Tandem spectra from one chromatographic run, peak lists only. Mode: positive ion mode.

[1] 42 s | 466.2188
301.1390, 999
283.1319, 611
302.1401, 182
116.0735, 142
166.0835, 140
239.1001, 122
227.1002, 106
120.0802, 100
140.0673, 91
158.0816, 79
117.0744, 75
284.1328, 75
303.1446, 68
240.1047, 65
301.0920, 64
265.0780, 61
299.0706, 61
128.0744, 59

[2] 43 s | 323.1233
323.1206, 999
166.0872, 575
120.0805, 395
121.0867, 76
167.0896, 72
321.1134, 59
245.1673, 52
182.1182, 51
277.1623, 39
158.0841, 37
306.1161, 33
158.0522, 32
279.1367, 32
207.0812, 31
220.1208, 31
236.0304, 31
305.1185, 31
321.1444, 30

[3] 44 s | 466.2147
301.1410, 999
283.1316, 509
227.1036, 120
128.0710, 119
140.0697, 79
265.1181, 78
120.0785, 66
301.0970, 62
302.1354, 59
302.1581, 56
466.2100, 56
116.0698, 51
327.1931, 51
204.9916, 45
166.0873, 42
198.0443, 39
361.9315, 36
204.0870, 35

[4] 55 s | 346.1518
218.0645, 999
182.0477, 632
200.0569, 429
217.0793, 265
186.1165, 244
171.0782, 185
154.0539, 160
150.0943, 154
211.0613, 145
146.0621, 142
294.1599, 142
346.1554, 142
164.0767, 133
183.0423, 111
117.0726, 108
156.0649, 108
344.2102, 108
165.0557, 105

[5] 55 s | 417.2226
417.2245, 999
220.1198, 274
246.1339, 180
415.2390, 88
415.1719, 64
372.1866, 61
221.1198, 44
150.0915, 38
237.0792, 38
323.1699, 38
323.3603, 38
202.0654, 36
255.0849, 35
308.0890, 35
189.1296, 34
198.9984, 34
195.1385, 33
229.0712, 33

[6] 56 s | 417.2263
417.2261, 999
220.1192, 394
246.1347, 122
247.1425, 67
221.1233, 65
415.2112, 57
288.1223, 53
143.1157, 48
366.1225, 48
249.0936, 45
255.1539, 42
275.0203, 41
356.0877, 41
81.0592, 39
135.0984, 38
160.0656, 37
187.0401, 37
306.0912, 37

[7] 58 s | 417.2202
220.1210, 999
148.0641, 423
246.1325, 418
163.0791, 269
399.1315, 235
415.2255, 178
202.1151, 168
222.1241, 168
393.0949, 168
144.0313, 163
300.1557, 159
402.2141, 159
221.1210, 149
229.1193, 149
344.0913, 149
169.1234, 144
287.1262, 144
156.0040, 139

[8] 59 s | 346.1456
218.0680, 999
182.0445, 746
186.1141, 231
154.0521, 224
217.0815, 212
311.1662, 169
136.0798, 153
158.0463, 150
156.0628, 134
172.0611, 131
130.0517, 129
131.0332, 122
326.1769, 122
329.1696, 107
219.1240, 105
151.1055, 100
108.0425, 98
147.0890, 98

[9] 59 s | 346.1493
218.0678, 999
182.0457, 853
136.0432, 391
154.0528, 261
186.1175, 220
219.0713, 204
344.1820, 179
183.0491, 171
293.1528, 171
346.1534, 164
172.0623, 146
200.0588, 146
118.0827, 138
202.1073, 135
146.0750, 105
272.1448, 100
185.0944, 95
81.0331, 89

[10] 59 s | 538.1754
536.1721, 999
280.0312, 939
289.0834, 919
467.0551, 859
166.0508, 839
314.0668, 839
518.0960, 799
229.1073, 779
438.0132, 739
125.0640, 699
318.0149, 699
257.0259, 679
136.0184, 659
290.0992, 659
318.0461, 639
327.1482, 639
415.2271, 619
449.5402, 619

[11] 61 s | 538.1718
538.1724, 999
276.0691, 141
239.0450, 114
191.0433, 106
265.0364, 98
279.0516, 96
142.0800, 93
161.0157, 93
223.0479, 93
387.0989, 93
165.0949, 90
251.0375, 90
379.0819, 90
446.6537, 88
328.0737, 85
390.1029, 85
426.1502, 85
376.1177, 82

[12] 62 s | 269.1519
269.1513, 999
169.0980, 135
155.0814, 56
261.0707, 52
222.1091, 46
113.1101, 45
158.0962, 42
96.0942, 41
126.0534, 40
131.0026, 36
136.0661, 35
170.9743, 35
205.0487, 35
232.0515, 33
250.1019, 33
251.2083, 33
184.1089, 32
209.0145, 32

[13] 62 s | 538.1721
538.1713, 999
269.0483, 203
146.1010, 128
379.2191, 128
224.9866, 125
122.0988, 113
295.1012, 113
536.1783, 113
281.0415, 104
341.6638, 104
494.5386, 104
306.0567, 101
242.0202, 98
426.1270, 98
168.0013, 95
361.0787, 95
364.0511, 95
143.0008, 92

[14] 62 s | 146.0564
128.0508, 999
122.0161, 607
114.0840, 493
117.0568, 455
97.0104, 443
120.0811, 417
133.9783, 417
134.0314, 329
124.0151, 291
84.0820, 253
130.0486, 253

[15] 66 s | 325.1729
220.1193, 999
325.1732, 636
194.1054, 264
148.0665, 242
178.0469, 199
83.0515, 143
174.0550, 143
251.0459, 143
277.0076, 138
323.1647, 134
115.0794, 130
140.0036, 130
87.0601, 121
99.9933, 121
145.0629, 121
106.0524, 117
116.0677, 117
144.0961, 117

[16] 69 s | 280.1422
136.0766, 999
116.0723, 538
262.1057, 69
121.0674, 66
207.0546, 66
215.1390, 63
234.1186, 62
163.0571, 53
248.0231, 48
136.0522, 46
119.0477, 43
133.1063, 41
190.1034, 39
263.0945, 39
91.0575, 35
218.1204, 35
145.0196, 33
153.1041, 33

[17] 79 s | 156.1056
156.1023, 999
131.9749, 124
145.0433, 124
134.0609, 100
146.0505, 85
128.9540, 77
147.0229, 75
97.0656, 67
112.0751, 62
98.9940, 59
113.9651, 59
134.0056, 59
106.9936, 46
123.0228, 46

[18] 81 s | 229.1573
229.1577, 999
86.0965, 353
184.1405, 353
116.0732, 240
163.9406, 221
212.0908, 132
201.0510, 82
164.0590, 80
181.9517, 78
100.0785, 75
117.0784, 73
166.1253, 71
120.0757, 68
98.0628, 59
174.0415, 59
134.0008, 57
181.0956, 54
212.0452, 54

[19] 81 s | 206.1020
188.0722, 999
146.0610, 328
144.0809, 194
189.0756, 172
118.0639, 114
143.0760, 85
159.0934, 70
170.0632, 67
132.0833, 52
147.0644, 49
206.0998, 46
142.0643, 42
131.0735, 37
119.0686, 29
130.0716, 22

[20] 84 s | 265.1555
265.1588, 999
165.1054, 217
143.0435, 102
253.0547, 87
135.1168, 81
113.0645, 66
230.1209, 66
147.0927, 64
87.0456, 62
166.0906, 62
135.0568, 60
194.1142, 60
213.0755, 60
105.0513, 55
160.0768, 55
164.1096, 55
174.9915, 55
213.9810, 55

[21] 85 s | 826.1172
622.0306, 999
205.0966, 437
623.0320, 267
540.0045, 125
188.0748, 124
558.0129, 108
621.9403, 81
246.9188, 76
560.1207, 76
438.7704, 67
393.1017, 65
496.0061, 65
202.0725, 60
268.9193, 60
331.9525, 58
664.6633, 58
146.0618, 53
496.8044, 52

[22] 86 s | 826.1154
622.0317, 999
188.0711, 370
205.0990, 282
623.0335, 108
540.0086, 79
621.9566, 79
116.0738, 76
475.9883, 76
686.9459, 70
365.0592, 65
331.9522, 62
334.9363, 62
415.9872, 60
493.5402, 59
796.7586, 59
558.0199, 55
206.1053, 52
413.4494, 52

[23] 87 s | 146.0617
146.0591, 999
118.0658, 434
118.9420, 115
126.9437, 110
80.9988, 99
86.0517, 78
119.0666, 78
129.0544, 55
138.0438, 50

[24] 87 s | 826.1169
622.0287, 999
205.0993, 346
188.0692, 164
623.0268, 77
131.0690, 61
665.8756, 61
822.3288, 60
188.0490, 58
477.9871, 58
206.1023, 56
683.5984, 56
245.9375, 55
490.9275, 53
558.0203, 53
579.0369, 53
515.9579, 51
368.0784, 50
623.5888, 50

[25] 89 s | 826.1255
622.0272, 999
205.0974, 315
188.0719, 123
623.0369, 90
118.0677, 48
245.9306, 43
540.0043, 43
144.0815, 39
146.0625, 39
331.9539, 39
558.0260, 39
413.9713, 38
519.0746, 35
189.1233, 34
182.9630, 33
327.9852, 32
456.0134, 30
526.1097, 30

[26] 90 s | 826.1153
622.0313, 999
205.0983, 362
188.0708, 236
477.9856, 85
623.0380, 84
146.0614, 75
290.9235, 55
311.9488, 55
144.0860, 53
267.1118, 46
147.0613, 38
373.9624, 36
464.1460, 36
602.0255, 36
495.1101, 34
677.5726, 34
245.9351, 33
132.0988, 30

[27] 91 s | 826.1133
622.0303, 999
205.0993, 201
623.0331, 178
188.0697, 150
540.0038, 72
146.0593, 65
206.0978, 64
558.0169, 64
412.4037, 56
414.9616, 45
189.0719, 43
245.9367, 41
403.0469, 39
274.9332, 38
415.9764, 38
244.9286, 36
285.9583, 32
351.0813, 31

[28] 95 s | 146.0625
146.0611, 999
118.0650, 471
117.0573, 153
105.0318, 98
97.9921, 75
124.1066, 70
110.9754, 65
84.9586, 44

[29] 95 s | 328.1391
328.1375, 999
326.1324, 133
150.0177, 116
229.0634, 116
164.0797, 113
150.0554, 108
309.0327, 108
300.0908, 99
159.1013, 93
152.0724, 91
228.0812, 91
233.0914, 91
283.0553, 91
288.1410, 91
326.1824, 91
110.0460, 88
160.0802, 88
168.1049, 82

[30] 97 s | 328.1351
328.1362, 999
209.0894, 197
326.1286, 131
228.0767, 116
229.0849, 106
324.9446, 106
172.0453, 91
89.0592, 82
240.1423, 82
326.1708, 82
120.0674, 79
284.0920, 72
79.0573, 70
302.0342, 66
313.1936, 66
82.0628, 63
290.1388, 63
167.8043, 61

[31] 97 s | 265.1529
265.1549, 999
165.1061, 58
83.0521, 49
123.0922, 46
156.0833, 42
165.0120, 37
200.0367, 32
143.1163, 31
202.1150, 31
248.1357, 31
166.0902, 30
227.0258, 30
229.1027, 30
97.0805, 29
112.0740, 28
262.0336, 28
158.0753, 27
237.0562, 27

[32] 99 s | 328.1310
328.1338, 999
326.1793, 84
187.0517, 82
126.0418, 79
147.0013, 75
308.0984, 67
309.0050, 67
112.0202, 60
317.1035, 60
134.0689, 58
198.0752, 58
273.9286, 58
311.1057, 56
125.0790, 53
151.0971, 53
198.1152, 53
294.1099, 53
125.0550, 51

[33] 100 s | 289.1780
289.1786, 999
182.0924, 144
144.0739, 125
256.0409, 119
254.0106, 112
213.0459, 109
98.0985, 103
125.9887, 100
243.0428, 100
122.0937, 97
244.0723, 97
229.0714, 94
86.9754, 91
261.0074, 91
229.1365, 87
105.0731, 84
279.0711, 84
287.1119, 84

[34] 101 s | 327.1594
231.1069, 999
213.1278, 944
325.1865, 876
228.0876, 766
308.1565, 739
325.1478, 698
180.0750, 657
229.1637, 630
285.1260, 630
244.0970, 506
209.0935, 479
210.1192, 479
169.0762, 465
211.1487, 465
282.9415, 465
283.1725, 465
128.9709, 452
143.1032, 452

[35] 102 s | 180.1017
180.1004, 999
124.0563, 102
126.0294, 98
169.0661, 81
167.9886, 70
138.0929, 68
152.1091, 68
168.7952, 68
87.1006, 66
176.9776, 66
128.0729, 60
102.0935, 55
163.0383, 55
165.0510, 55
119.0524, 53
156.9802, 53
157.9772, 49
174.9800, 47

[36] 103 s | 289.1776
289.1763, 999
181.0969, 164
275.1191, 164
129.1082, 126
194.0826, 120
274.1032, 105
140.0859, 102
158.1191, 102
90.9788, 93
138.0504, 93
182.0862, 91
284.0498, 91
175.0910, 88
86.0956, 85
272.1610, 85
147.0448, 82
263.0396, 79
102.0544, 76

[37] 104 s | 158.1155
158.1186, 999
140.1097, 450
125.0021, 249
112.1104, 180
84.0848, 88
115.9663, 67
96.0768, 58
134.9730, 48
106.9929, 46
145.9444, 46
134.9901, 44

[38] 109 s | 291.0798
291.0817, 999
289.0933, 413
289.1734, 178
151.0290, 132
275.1202, 116
203.0639, 115
177.0436, 113
246.1170, 101
200.1090, 97
151.0770, 89
230.1807, 81
162.0602, 79
168.0855, 79
275.9482, 71
143.1096, 69
236.0036, 67
168.0429, 65
173.9980, 65

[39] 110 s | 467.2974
229.1553, 999
116.0710, 146
230.1569, 137
229.1141, 37
86.0971, 31
117.0741, 30
224.1156, 26
464.2134, 24
232.1640, 23
165.1023, 21

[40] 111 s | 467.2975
229.1550, 999
116.0712, 171
230.1581, 153
231.1655, 50
86.0981, 22

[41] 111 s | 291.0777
289.0916, 999
265.0964, 99
221.0664, 95
151.0282, 88
233.0741, 78
254.1160, 73
181.0390, 66
227.1160, 66
289.0518, 64
159.0336, 62
289.1439, 62
176.0628, 61
84.0419, 59
110.0697, 59
133.0232, 59
200.0722, 57
253.0823, 57
203.0600, 55

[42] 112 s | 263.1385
261.1325, 999
263.1376, 290

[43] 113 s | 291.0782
289.0882, 999
126.0481, 201
195.0492, 174
130.0890, 155
228.0977, 128
229.0722, 128
221.0599, 120
233.0739, 117
272.1128, 112
248.9080, 109
244.1068, 103
184.0963, 98
248.0398, 98
258.1561, 98
273.1259, 98
219.0002, 95
95.0672, 93
288.9943, 93

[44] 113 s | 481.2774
229.1565, 999
116.0702, 221
230.1584, 209
335.0832, 65
479.2276, 56
229.1264, 40
207.1347, 36
267.1917, 36
405.0975, 34
251.1512, 33
209.1655, 32
290.0593, 32
300.1406, 30
255.1545, 29
470.4866, 28
227.1527, 27
260.1060, 27
223.0781, 26

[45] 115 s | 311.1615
311.1605, 999
211.1084, 592
309.1495, 282
101.0591, 246
118.0857, 240
195.0652, 211
212.1100, 178
258.0313, 172
111.0555, 165
177.0561, 123
309.1782, 101
178.0905, 90
264.0857, 90
263.1092, 81
120.0597, 79
122.0850, 79
295.0991, 79
172.1115, 77

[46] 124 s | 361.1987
200.1319, 999
361.2017, 941
325.1729, 718
343.1884, 509
307.1639, 321
218.1243, 239
326.1853, 227
164.1094, 203
309.1902, 203
359.1898, 203
162.0891, 191
167.0838, 173
210.1143, 164
344.0828, 142
359.1314, 142
308.1693, 139
229.1512, 124
244.1414, 124

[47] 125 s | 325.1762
325.1747, 999
248.1298, 720
307.1660, 565
210.1128, 313
180.0672, 262
220.1205, 237
266.1397, 234
170.0829, 211
163.0782, 177
181.0968, 171
323.1586, 139
128.0716, 137
135.0829, 122
261.1568, 119
100.0385, 117
260.0238, 113
142.0863, 109
308.1673, 109

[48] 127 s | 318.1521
318.1548, 999
316.1494, 368
316.1763, 243
172.1338, 184
185.0929, 130
316.1175, 113
303.1460, 76
275.9977, 75
92.0918, 71
252.1069, 68
285.1294, 68
278.0827, 67
290.0796, 65
226.0872, 63
123.0479, 62
298.1073, 62
157.0901, 60
217.0976, 59

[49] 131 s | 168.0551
168.0550, 999
139.0520, 211
148.0587, 159
126.0434, 136
155.0485, 111
84.9612, 83
117.0416, 69
135.0494, 68
125.0600, 44
113.0385, 39
123.0912, 34
119.0030, 30
133.0349, 26
147.0388, 24
102.9734, 23
111.0477, 23
149.1008, 23
163.0287, 23

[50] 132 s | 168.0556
168.0562, 999
139.0523, 147
126.0444, 120
148.0573, 112
119.0014, 26
135.0518, 21
84.9601, 18
146.0459, 15
145.0161, 12
125.9972, 12
140.1056, 9
144.8692, 9
140.0524, 9
147.0350, 9
132.9786, 8
126.9869, 8
140.0809, 8
117.0380, 8

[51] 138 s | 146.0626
146.0608, 999
128.0491, 234
118.0665, 45
117.0582, 23
129.0550, 16
122.0197, 11
91.0557, 10
95.0474, 7
103.0472, 6
123.0255, 5

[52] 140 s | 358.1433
358.1432, 999
230.0610, 202
327.2013, 78
356.1290, 78
183.0992, 72
295.1118, 72
340.1208, 70
156.0838, 68
90.0631, 66
145.0699, 64
261.0839, 62
135.0640, 60
147.0596, 59
265.0987, 52
144.0108, 49
98.9840, 48
229.1599, 47
341.1255, 47

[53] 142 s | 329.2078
133.0865, 999
327.2020, 947
89.0604, 814
177.1129, 412
134.0900, 104
239.1498, 81
283.1758, 81
221.1389, 79
329.2067, 54
178.1159, 53
90.0640, 53
107.0714, 26
195.1241, 20
87.0451, 20

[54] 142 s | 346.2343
327.2020, 999
133.0868, 463
89.0604, 436
328.2057, 304
177.1131, 186
344.2289, 64
329.2082, 48
183.0795, 47
221.1394, 46
134.0900, 45
283.1764, 38
239.1501, 38
90.0641, 31
178.1163, 24

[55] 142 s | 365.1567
363.1632, 999
305.1584, 134
365.1612, 133
306.1631, 22

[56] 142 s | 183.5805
161.0665, 999
139.0531, 275
163.0272, 230
162.0667, 118
126.0448, 106
148.0575, 103
145.0193, 94
181.0413, 62
137.0114, 42
164.0313, 42
137.0614, 33
95.0103, 30

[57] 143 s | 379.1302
379.1308, 999
377.1418, 730
319.1387, 130
277.0952, 76
233.0698, 61
207.0528, 51
321.1241, 51
251.0820, 50
333.0344, 47
189.0484, 46
164.0690, 35
195.0556, 34
183.0755, 28
215.1395, 27
320.1435, 24
163.0292, 22
291.1170, 21
265.1000, 20

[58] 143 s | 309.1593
309.1591, 999
275.0940, 337
225.0784, 322
280.1209, 187
151.0390, 178
307.1685, 173
307.2035, 122
181.0479, 109
260.0675, 109
173.0550, 95
242.0585, 81
230.0608, 77
202.1249, 74
231.0648, 74
249.1328, 71
251.1010, 66
142.0520, 57
263.0687, 57

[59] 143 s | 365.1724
363.1632, 999
305.1578, 118
306.1613, 25

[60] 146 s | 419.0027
419.0026, 999
221.0225, 248
318.0060, 184
238.9873, 167
200.9880, 156
327.9820, 93
182.9976, 92
326.9787, 90
219.0198, 88
163.0163, 84
240.9865, 78
237.0290, 65
401.1740, 65
227.9935, 61
98.9769, 58
417.1786, 57
290.9848, 53
165.0137, 51

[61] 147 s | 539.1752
539.1741, 999
419.2237, 141
420.2275, 38
537.1844, 37
234.1427, 31
277.1292, 29
228.0602, 27
215.1136, 27
199.0758, 25
180.0957, 22
536.2587, 22
522.2399, 21
537.2670, 21
382.8238, 20
437.2451, 19
486.5093, 19
115.0376, 19
127.0758, 19

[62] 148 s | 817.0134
419.0038, 999
421.0025, 905
423.0003, 289
419.9996, 110
238.9858, 102
417.9957, 85
223.0142, 70
422.0061, 56
163.0166, 50
416.9950, 45
221.0155, 42
418.4941, 35
618.5074, 34
422.1780, 33
415.9893, 32
278.9951, 31
423.9956, 31
420.9431, 29

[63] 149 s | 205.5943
183.0788, 999
161.0665, 652
139.0527, 234
163.0283, 222
145.0184, 148
148.0577, 99
181.0397, 97
189.0439, 97
126.0432, 79
100.9937, 36
143.0037, 35
174.0737, 31

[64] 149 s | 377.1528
243.0896, 999
172.0860, 210
198.0670, 186
244.0945, 113
216.0804, 109
359.1373, 105
205.0893, 82
200.0809, 79
217.0829, 43
170.0749, 34
375.1891, 33
180.9807, 32
198.1100, 32
244.0681, 30
175.0979, 29
251.0831, 28
297.1103, 28
99.0440, 28

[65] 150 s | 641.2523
371.2285, 999
133.0867, 239
372.2315, 172
89.0603, 170
271.0323, 138
156.0119, 127
177.1131, 117
221.1397, 25

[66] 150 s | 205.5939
183.0790, 999
161.0660, 610
163.0295, 343
139.0543, 163
145.0184, 132
126.0459, 123
181.0414, 123
148.0565, 102
189.0441, 75
174.0735, 64

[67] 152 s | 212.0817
212.0834, 999
183.0784, 327
161.0671, 249
139.0526, 175
148.0563, 66
155.0471, 47
151.1128, 44
193.1204, 44
126.0456, 39
189.0440, 39
207.0531, 39
130.0480, 36
163.0329, 36
130.9418, 35
164.0489, 35
168.0527, 34
160.9628, 32
196.1342, 32

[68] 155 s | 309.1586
309.1598, 999
275.0923, 279
225.0768, 236
280.1212, 227
181.0520, 165
307.1738, 59
276.0955, 41
260.0683, 40
181.0809, 38
231.0648, 37
160.0520, 35
166.0645, 32
129.0265, 32
226.0798, 32
307.1478, 31
232.0708, 28
96.0420, 26
292.1116, 23

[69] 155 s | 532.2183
532.2181, 999
473.1440, 979
474.1483, 218
275.0923, 94
475.1480, 89
342.1103, 69
231.0663, 68
297.1123, 64
237.0915, 58
357.1321, 51
282.0908, 46
351.0885, 38
327.0873, 36
325.1120, 34
293.0802, 32
265.0862, 32
250.0638, 28
530.2075, 27

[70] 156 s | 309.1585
309.1580, 999
275.0937, 282
225.0765, 201
280.1238, 153
181.0506, 129
231.0680, 101
129.0254, 69
173.0536, 69
276.0952, 67
226.0772, 54
151.0372, 52
260.0668, 43
242.0583, 33
165.1015, 28
261.0732, 27
281.1295, 24
307.1582, 23
187.0813, 22

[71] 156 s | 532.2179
473.1453, 999
532.2183, 917
474.1462, 215
275.0927, 102
297.1120, 94
327.0830, 80
231.0675, 75
265.0866, 55
293.0827, 55
475.1524, 51
342.1096, 49
325.1064, 46
282.0905, 37
415.2514, 36
237.0918, 33
326.1144, 23
222.0711, 22
413.1256, 21

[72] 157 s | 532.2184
532.2177, 999
473.1454, 978
474.1476, 278
275.0921, 86
342.1104, 74
297.1129, 63
325.1085, 58
415.2541, 57
231.0672, 51
475.1493, 49
265.0870, 42
293.0816, 36
458.1194, 32
327.0921, 31
357.1387, 25
261.0777, 24
276.0984, 24
237.0906, 22

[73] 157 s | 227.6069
205.0920, 999
161.0658, 745
207.0562, 658
183.0789, 605
163.0292, 356
189.0441, 245
145.0182, 154
139.0538, 146
181.0388, 141
174.0735, 116
148.0571, 97
126.0446, 82
196.0884, 67
225.0689, 58
199.0935, 54
187.0293, 46
181.0730, 44
152.0589, 43

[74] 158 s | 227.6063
205.0915, 999
161.0663, 596
183.0785, 466
207.0535, 439
139.0523, 262
163.0288, 259
189.0440, 182
126.0433, 130
145.0189, 118
121.1003, 108
181.0388, 105
225.0647, 96
181.1263, 81
191.1096, 76
164.0332, 68
152.0624, 58
163.1128, 53
184.0845, 51

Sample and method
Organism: Homo sapiens
Acquired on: maXis
Study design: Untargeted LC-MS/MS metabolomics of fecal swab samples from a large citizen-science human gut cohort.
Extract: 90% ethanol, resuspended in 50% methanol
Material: feces
Clinical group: unhealthy (not otherwise specified)
Title: AmericanGut3K dataset
